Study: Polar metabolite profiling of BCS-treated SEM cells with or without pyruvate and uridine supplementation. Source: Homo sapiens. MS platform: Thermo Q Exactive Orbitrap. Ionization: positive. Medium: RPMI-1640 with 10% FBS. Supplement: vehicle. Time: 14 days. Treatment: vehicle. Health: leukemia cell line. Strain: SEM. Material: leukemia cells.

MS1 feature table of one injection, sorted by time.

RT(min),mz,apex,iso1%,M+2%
0.84,237.195,4.8e5,16,-
0.87,171.101,4.0e4,-,-
1.09,182.190,2.3e5,-,-
1.19,211.180,4.6e4,-,-
1.29,183.193,3.6e4,-,-
1.71,339.287,5.7e5,-,-
1.71,387.287,3.0e5,-,-
1.71,909.539,2.5e5,-,-
1.71,214.090,1.8e5,-,-
1.71,448.231,6.6e4,-,-
1.73,336.324,5.1e5,19,-
1.73,930.600,3.1e5,80,-
1.73,280.262,3.0e5,-,-
1.73,653.545,2.9e5,50,-
1.73,655.561,2.8e5,-,-
1.73,599.500,2.0e5,-,-
1.73,933.620,1.8e5,-,-
1.76,880.580,5.7e5,50,-
1.76,691.305,5.6e5,-,-
1.76,672.268,4.9e5,-,-
1.76,87.622,4.4e5,-,-
1.76,87.839,4.2e5,-,-
1.76,688.258,3.7e5,-,-
1.76,686.564,3.1e5,-,-
1.76,100.509,3.1e5,-,-
1.76,90.176,2.9e5,-,-
1.76,865.569,2.8e5,62,-
1.76,863.554,2.6e5,86,-
1.76,721.500,2.3e5,-,-
1.76,774.534,2.3e5,-,-
1.76,662.567,2.1e5,-,-
1.76,651.528,2.1e5,-,-
1.76,87.950,1.9e5,-,-
1.76,928.585,1.7e5,-,-
1.76,313.272,1.5e5,-,-
1.78,684.194,4.3e5,55,-
1.78,637.299,4.1e5,-,-
1.78,722.504,3.5e5,48,-
1.78,646.250,3.1e5,-,-
1.78,648.624,2.5e5,-,-
1.78,610.178,2.4e5,-,-
1.78,878.562,1.9e5,-,-
1.78,806.596,1.8e5,-,-
1.78,85.392,1.7e5,-,-
1.81,85.394,4.8e5,-,-
1.81,738.536,4.1e5,50,-
1.81,728.550,3.9e5,-,-
1.81,371.313,3.4e5,-,-
1.81,429.286,3.2e5,-,-
1.81,83.616,3.2e5,-,-
1.81,92.508,3.2e5,-,-
1.81,758.211,2.6e5,-,-
1.81,227.183,2.4e5,-,-
1.81,88.512,2.3e5,-,-
1.81,92.843,2.3e5,-,-
1.81,89.617,2.1e5,-,-
1.81,85.170,2.0e5,-,-
1.81,78.502,1.7e5,-,-
1.81,198.185,1.5e5,-,-
1.83,87.175,5.7e5,-,-
1.83,702.534,5.1e5,-,-
1.83,864.632,4.9e5,-,-
1.83,87.062,4.6e5,-,-
1.83,92.732,4.1e5,-,-
1.83,90.289,3.9e5,-,-
1.83,84.731,3.7e5,-,-
1.83,449.146,3.5e5,-,-
1.83,820.577,3.4e5,-,-
1.83,92.956,3.2e5,-,-
1.83,88.288,2.5e5,-,-
1.83,85.505,2.5e5,-,-
1.83,85.397,2.4e5,-,-
1.83,818.562,2.3e5,-,-
1.83,82.727,2.1e5,-,-
1.83,86.065,2.0e5,-,-
1.83,92.620,1.9e5,-,-
1.86,824.644,5.4e5,-,-
1.86,716.516,4.8e5,-,-
1.86,742.567,4.1e5,44,-
1.86,82.951,4.0e5,-,-
1.86,740.551,3.9e5,-,-
1.86,87.509,3.8e5,-,-
1.86,81.617,3.8e5,-,-
1.86,338.340,3.5e5,-,-
1.86,890.654,3.3e5,-,-
1.86,86.949,3.2e5,-,-
1.86,425.009,3.0e5,-,-
1.86,82.955,2.9e5,-,-
1.86,81.616,2.7e5,-,-
1.86,87.286,2.5e5,-,-
1.86,79.840,2.2e5,-,-
1.86,868.665,2.2e5,-,-
1.86,85.841,2.1e5,-,-
1.86,90.401,2.0e5,-,-
1.86,87.846,2.0e5,-,-
1.86,150.026,2.0e5,-,-
1.86,81.169,2.0e5,-,-
1.86,765.552,1.9e5,-,-
1.86,90.513,1.6e5,-,-
1.86,87.061,1.5e5,-,-
